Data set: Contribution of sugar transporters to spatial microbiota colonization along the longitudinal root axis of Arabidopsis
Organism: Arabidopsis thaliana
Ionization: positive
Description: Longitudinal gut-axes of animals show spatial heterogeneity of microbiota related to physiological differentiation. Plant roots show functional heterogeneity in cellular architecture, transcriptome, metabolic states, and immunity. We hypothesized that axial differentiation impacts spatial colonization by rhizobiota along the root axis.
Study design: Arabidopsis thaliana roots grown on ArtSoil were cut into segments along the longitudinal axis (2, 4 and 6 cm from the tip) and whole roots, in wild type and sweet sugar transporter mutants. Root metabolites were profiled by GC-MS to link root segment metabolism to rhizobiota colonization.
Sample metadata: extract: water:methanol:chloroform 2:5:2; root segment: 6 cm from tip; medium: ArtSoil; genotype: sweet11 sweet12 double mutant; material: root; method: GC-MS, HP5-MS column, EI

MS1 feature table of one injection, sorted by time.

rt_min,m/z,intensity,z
9.51,157.1,7.6e3,1
9.51,86.1,4.4e3,-
9.51,68.1,3.1e3,-
9.51,153.1,2.5e3,-
9.51,185.0,2.2e3,-
9.51,172.1,1.7e3,-
9.52,141.1,2.0e3,-
9.55,241.0,5.0e3,1
9.59,151.0,2.2e3,-
9.60,193.0,2.3e3,-
9.60,174.0,7.2e3,-
9.60,146.1,4.8e3,-
9.60,119.0,3.9e3,1
9.60,87.1,2.1e3,-
9.60,202.0,1.9e3,-
9.60,71.0,1.8e3,-
9.60,84.0,1.8e3,-
9.60,117.0,1.3e4,-
9.60,114.1,1.2e4,-
9.60,101.0,1.1e4,-
9.60,132.0,1.1e4,-
9.60,131.0,1.1e4,-
9.60,190.0,9.6e3,-
9.60,103.0,9.6e3,1
9.60,221.1,8.8e3,1
9.60,72.1,7.4e3,-
9.60,115.0,7.3e3,-
9.60,217.1,7.1e3,-
9.60,191.0,4.8e3,-
9.60,163.0,4.8e3,1
9.60,172.0,4.7e3,-
9.60,102.0,4.4e3,-
9.60,86.0,3.8e3,-
9.60,144.0,3.6e3,-
9.60,89.0,3.3e3,-
9.60,135.0,3.3e3,-
9.60,118.0,3.2e3,-
9.60,158.0,3.0e3,-
9.60,88.0,2.7e3,-
9.60,85.0,2.6e3,-
9.60,129.0,2.1e3,-
9.60,61.0,2.0e3,-
9.60,143.0,1.8e3,-
9.60,175.0,1.8e3,-
9.61,173.1,3.2e3,-
9.61,70.0,2.9e3,-
9.61,159.0,2.0e3,-
9.61,185.0,1.6e3,-
9.64,266.9,4.4e3,-
9.64,221.1,1.3e4,1
9.64,230.1,3.8e3,-
9.65,281.0,6.2e3,-
9.65,355.0,5.4e3,1
9.65,443.2,4.1e3,1
9.65,282.0,2.0e3,-
9.65,357.0,1.7e3,1
9.65,255.1,1.7e3,1
9.67,129.1,2.3e3,-
9.72,202.0,2.0e3,-
9.75,116.0,2.6e3,-
9.76,247.0,3.1e3,1
9.76,101.0,2.2e3,-
9.76,101.9,1.7e3,-
9.77,198.0,2.4e3,-
9.79,95.0,2.3e3,-
9.79,93.0,1.7e3,-
9.79,136.1,1.7e3,-
9.81,240.0,3.3e3,-
9.81,221.1,1.4e4,1
9.81,281.0,6.7e3,1
9.81,355.1,4.7e3,1
9.81,267.0,4.1e3,1
9.81,443.1,4.0e3,1
9.82,234.0,1.7e3,-
9.82,306.1,2.2e3,-
9.82,117.1,6.2e3,-
9.83,143.0,2.3e3,-
9.83,145.1,1.2e4,-
9.83,111.1,4.4e3,1
9.83,303.1,2.2e3,1
9.83,146.1,2.7e3,-
9.83,219.0,1.8e3,-
9.83,185.0,1.7e3,-
9.89,171.0,4.3e3,-
9.90,203.1,1.2e4,-
9.90,130.0,1.2e4,-
9.90,131.0,1.2e4,-
9.90,132.0,6.5e3,-
9.90,204.1,5.1e3,-
9.90,114.1,4.5e3,-
9.90,115.0,3.9e3,-
9.90,86.0,3.3e3,-
9.90,146.1,2.8e3,-
9.90,159.0,2.7e3,-
9.90,172.0,2.7e3,-
9.90,116.1,2.6e3,-
9.90,158.0,2.2e3,-
9.90,217.1,2.1e3,-
9.90,205.0,1.9e3,-
9.90,100.0,1.5e4,-
